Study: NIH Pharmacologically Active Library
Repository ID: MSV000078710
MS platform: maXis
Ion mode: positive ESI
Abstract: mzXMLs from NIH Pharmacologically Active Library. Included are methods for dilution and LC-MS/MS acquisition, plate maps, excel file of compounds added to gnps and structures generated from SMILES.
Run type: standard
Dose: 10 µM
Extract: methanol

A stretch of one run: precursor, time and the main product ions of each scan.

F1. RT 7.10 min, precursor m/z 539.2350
m_z 539.235 | intensity 100; m_z 510.189 | intensity 52; m_z 511.195 | intensity 42; m_z 95.084 | intensity 21; m_z 524.221 | intensity 19; m_z 526.223 | intensity 18; m_z 372.202 | intensity 16; m_z 374.159 | intensity 16; m_z 377.168 | intensity 16; m_z 431.129 | intensity 16; m_z 181.094 | intensity 15; m_z 277.191 | intensity 15; m_z 515.083 | intensity 15; m_z 303.179 | intensity 14; m_z 505.077 | intensity 14; m_z 133.981 | intensity 14; m_z 429.433 | intensity 14; m_z 496.269 | intensity 14; m_z 403.075 | intensity 14; m_z 438.144 | intensity 13; m_z 537.404 | intensity 13; m_z 437.126 | intensity 13; m_z 460.197 | intensity 13; m_z 223.025 | intensity 12; m_z 189.169 | intensity 12; m_z 536.560 | intensity 12; m_z 265.857 | intensity 11; m_z 369.206 | intensity 11.

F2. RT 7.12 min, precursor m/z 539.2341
m_z 539.230 | intensity 100; m_z 511.197 | intensity 49; m_z 537.330 | intensity 45; m_z 330.961 | intensity 42; m_z 536.294 | intensity 39; m_z 341.118 | intensity 35; m_z 107.969 | intensity 31; m_z 510.195 | intensity 31; m_z 181.033 | intensity 28; m_z 314.846 | intensity 28; m_z 197.099 | intensity 28; m_z 483.253 | intensity 28; m_z 323.179 | intensity 27; m_z 237.772 | intensity 26; m_z 438.101 | intensity 26; m_z 242.850 | intensity 25; m_z 537.393 | intensity 25; m_z 262.861 | intensity 24; m_z 367.270 | intensity 24; m_z 199.068 | intensity 23; m_z 506.313 | intensity 23; m_z 346.328 | intensity 23; m_z 355.064 | intensity 23; m_z 225.036 | intensity 22; m_z 317.153 | intensity 22; m_z 152.113 | intensity 21; m_z 132.981 | intensity 21; m_z 418.142 | intensity 21.

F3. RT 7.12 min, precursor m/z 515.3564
m_z 515.353 | intensity 100; m_z 131.080 | intensity 15; m_z 278.126 | intensity 15; m_z 483.218 | intensity 15; m_z 182.122 | intensity 15; m_z 328.756 | intensity 14; m_z 243.142 | intensity 13; m_z 109.101 | intensity 13; m_z 236.108 | intensity 12; m_z 133.020 | intensity 12; m_z 291.908 | intensity 12; m_z 468.350 | intensity 12; m_z 231.125 | intensity 11; m_z 281.128 | intensity 10; m_z 291.150 | intensity 10; m_z 337.079 | intensity 10; m_z 375.315 | intensity 10; m_z 450.320 | intensity 10; m_z 475.275 | intensity 10; m_z 501.554 | intensity 10; m_z 166.185 | intensity 10; m_z 210.941 | intensity 10; m_z 441.277 | intensity 10; m_z 319.170 | intensity 10; m_z 512.242 | intensity 10; m_z 268.832 | intensity 9; m_z 306.191 | intensity 9; m_z 323.172 | intensity 8.

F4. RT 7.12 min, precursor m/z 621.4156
m_z 621.414 | intensity 100; m_z 619.369 | intensity 38; m_z 619.414 | intensity 31; m_z 617.861 | intensity 25; m_z 340.379 | intensity 24; m_z 619.915 | intensity 24; m_z 601.403 | intensity 23; m_z 271.147 | intensity 20; m_z 314.214 | intensity 20; m_z 91.001 | intensity 19; m_z 411.268 | intensity 19; m_z 322.163 | intensity 19; m_z 229.148 | intensity 19; m_z 609.351 | intensity 18; m_z 236.075 | intensity 18; m_z 571.147 | intensity 17; m_z 215.922 | intensity 17; m_z 310.837 | intensity 17; m_z 291.888 | intensity 16; m_z 297.199 | intensity 16; m_z 332.127 | intensity 16; m_z 433.970 | intensity 15; m_z 619.511 | intensity 15; m_z 187.138 | intensity 14; m_z 404.743 | intensity 14; m_z 473.243 | intensity 13; m_z 191.792 | intensity 13; m_z 348.186 | intensity 13.

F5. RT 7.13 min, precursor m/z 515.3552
m_z 515.356 | intensity 100; m_z 315.210 | intensity 17; m_z 248.126 | intensity 16; m_z 498.452 | intensity 16; m_z 165.171 | intensity 15; m_z 379.251 | intensity 14; m_z 244.814 | intensity 14; m_z 276.165 | intensity 14; m_z 408.692 | intensity 14; m_z 149.133 | intensity 13; m_z 171.060 | intensity 13; m_z 275.190 | intensity 13; m_z 486.685 | intensity 13; m_z 513.287 | intensity 13; m_z 226.163 | intensity 13; m_z 209.124 | intensity 13; m_z 301.134 | intensity 13; m_z 216.877 | intensity 12; m_z 401.195 | intensity 12; m_z 178.163 | intensity 11; m_z 364.027 | intensity 11; m_z 175.055 | intensity 11; m_z 289.154 | intensity 11; m_z 289.794 | intensity 10; m_z 431.014 | intensity 10; m_z 314.765 | intensity 10; m_z 443.206 | intensity 10; m_z 310.886 | intensity 10.

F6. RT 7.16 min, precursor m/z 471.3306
m_z 471.327 | intensity 100; m_z 243.176 | intensity 15; m_z 282.321 | intensity 13; m_z 107.087 | intensity 13; m_z 332.290 | intensity 12; m_z 341.250 | intensity 12; m_z 147.113 | intensity 11; m_z 401.207 | intensity 11; m_z 417.222 | intensity 11; m_z 401.992 | intensity 10; m_z 344.212 | intensity 10; m_z 174.928 | intensity 9; m_z 184.880 | intensity 9; m_z 369.355 | intensity 9; m_z 154.125 | intensity 9; m_z 468.444 | intensity 9; m_z 191.082 | intensity 9; m_z 469.386 | intensity 8; m_z 156.950 | intensity 8; m_z 241.129 | intensity 8; m_z 369.129 | intensity 8; m_z 224.877 | intensity 8; m_z 469.444 | intensity 8; m_z 336.096 | intensity 7; m_z 398.318 | intensity 7; m_z 331.178 | intensity 7; m_z 215.796 | intensity 7; m_z 233.023 | intensity 7.

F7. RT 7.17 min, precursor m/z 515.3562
m_z 167.100 | intensity 100; m_z 174.090 | intensity 85; m_z 430.254 | intensity 84; m_z 439.309 | intensity 82; m_z 512.417 | intensity 75; m_z 276.138 | intensity 73; m_z 305.192 | intensity 65; m_z 352.201 | intensity 65; m_z 471.884 | intensity 65; m_z 281.849 | intensity 64; m_z 328.304 | intensity 64; m_z 459.339 | intensity 64; m_z 153.146 | intensity 62; m_z 292.010 | intensity 62; m_z 326.288 | intensity 60; m_z 510.270 | intensity 60; m_z 381.187 | intensity 58; m_z 184.886 | intensity 56; m_z 310.994 | intensity 55; m_z 457.379 | intensity 55; m_z 306.023 | intensity 53; m_z 472.087 | intensity 53; m_z 513.309 | intensity 51; m_z 201.033 | intensity 49; m_z 448.990 | intensity 49; m_z 472.342 | intensity 47; m_z 474.538 | intensity 42; m_z 395.221 | intensity 40.

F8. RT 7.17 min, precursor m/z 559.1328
m_z 283.228 | intensity 100; m_z 557.450 | intensity 90; m_z 421.056 | intensity 79; m_z 247.168 | intensity 77; m_z 524.293 | intensity 68; m_z 358.760 | intensity 66; m_z 556.501 | intensity 66; m_z 339.183 | intensity 63; m_z 389.756 | intensity 63; m_z 135.008 | intensity 61; m_z 468.569 | intensity 61; m_z 559.129 | intensity 61; m_z 473.312 | intensity 58; m_z 219.204 | intensity 56; m_z 225.042 | intensity 56; m_z 501.354 | intensity 56; m_z 505.337 | intensity 56; m_z 556.309 | intensity 56; m_z 252.883 | intensity 53; m_z 540.138 | intensity 53; m_z 557.403 | intensity 50; m_z 439.034 | intensity 48; m_z 542.333 | intensity 48; m_z 556.454 | intensity 47; m_z 539.362 | intensity 45; m_z 557.516 | intensity 45; m_z 429.437 | intensity 44; m_z 517.353 | intensity 44.

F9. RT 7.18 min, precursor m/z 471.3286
m_z 471.324 | intensity 100; m_z 469.319 | intensity 41; m_z 227.190 | intensity 28; m_z 217.187 | intensity 28; m_z 240.082 | intensity 27; m_z 121.101 | intensity 26; m_z 230.095 | intensity 23; m_z 155.098 | intensity 22; m_z 261.163 | intensity 22; m_z 363.112 | intensity 22; m_z 351.118 | intensity 22; m_z 136.123 | intensity 21; m_z 268.802 | intensity 21; m_z 276.102 | intensity 21; m_z 136.083 | intensity 20; m_z 247.922 | intensity 20; m_z 191.072 | intensity 20; m_z 287.190 | intensity 20; m_z 301.217 | intensity 20; m_z 397.186 | intensity 20; m_z 184.890 | intensity 19; m_z 232.085 | intensity 19; m_z 191.142 | intensity 19; m_z 299.292 | intensity 19; m_z 382.396 | intensity 19; m_z 451.401 | intensity 19; m_z 105.974 | intensity 19; m_z 195.120 | intensity 19.

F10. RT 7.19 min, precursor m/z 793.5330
m_z 793.529 | intensity 100; m_z 448.771 | intensity 33; m_z 789.787 | intensity 31; m_z 511.957 | intensity 30; m_z 111.087 | intensity 28; m_z 320.866 | intensity 25; m_z 466.310 | intensity 25; m_z 132.997 | intensity 25; m_z 695.241 | intensity 25; m_z 708.481 | intensity 24; m_z 447.882 | intensity 24; m_z 269.864 | intensity 22; m_z 399.311 | intensity 22; m_z 253.060 | intensity 21; m_z 387.222 | intensity 21; m_z 433.895 | intensity 21; m_z 362.926 | intensity 21; m_z 566.186 | intensity 21; m_z 582.427 | intensity 21; m_z 489.252 | intensity 20; m_z 368.793 | intensity 19; m_z 388.853 | intensity 19; m_z 285.073 | intensity 18; m_z 678.440 | intensity 18; m_z 719.340 | intensity 18; m_z 387.798 | intensity 17; m_z 422.675 | intensity 17; m_z 347.413 | intensity 16.

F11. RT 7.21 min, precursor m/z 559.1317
m_z 559.134 | intensity 100; m_z 556.858 | intensity 41; m_z 203.070 | intensity 39; m_z 151.152 | intensity 38; m_z 158.086 | intensity 34; m_z 184.888 | intensity 34; m_z 433.986 | intensity 34; m_z 226.136 | intensity 32; m_z 402.296 | intensity 32; m_z 301.141 | intensity 32; m_z 128.954 | intensity 31; m_z 218.153 | intensity 31; m_z 300.178 | intensity 31; m_z 424.399 | intensity 31; m_z 384.739 | intensity 30; m_z 444.040 | intensity 30; m_z 550.624 | intensity 30; m_z 327.144 | intensity 29; m_z 438.130 | intensity 28; m_z 278.116 | intensity 27; m_z 181.193 | intensity 26; m_z 425.249 | intensity 26; m_z 557.511 | intensity 26; m_z 554.385 | intensity 23; m_z 375.084 | intensity 23; m_z 544.449 | intensity 22; m_z 540.009 | intensity 21; m_z 346.794 | intensity 21.

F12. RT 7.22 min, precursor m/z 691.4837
m_z 691.491 | intensity 100; m_z 670.078 | intensity 17; m_z 346.787 | intensity 17; m_z 687.908 | intensity 17; m_z 479.375 | intensity 16; m_z 602.277 | intensity 15; m_z 607.446 | intensity 15; m_z 655.348 | intensity 15; m_z 275.124 | intensity 14; m_z 309.273 | intensity 14; m_z 652.406 | intensity 14; m_z 182.882 | intensity 13; m_z 392.827 | intensity 13; m_z 527.772 | intensity 13; m_z 649.544 | intensity 13; m_z 102.888 | intensity 12; m_z 184.885 | intensity 12; m_z 208.023 | intensity 12; m_z 230.264 | intensity 12; m_z 282.310 | intensity 12; m_z 689.632 | intensity 12; m_z 285.163 | intensity 11; m_z 243.194 | intensity 11; m_z 436.049 | intensity 11; m_z 583.537 | intensity 11; m_z 515.164 | intensity 11; m_z 532.152 | intensity 11; m_z 437.763 | intensity 10.
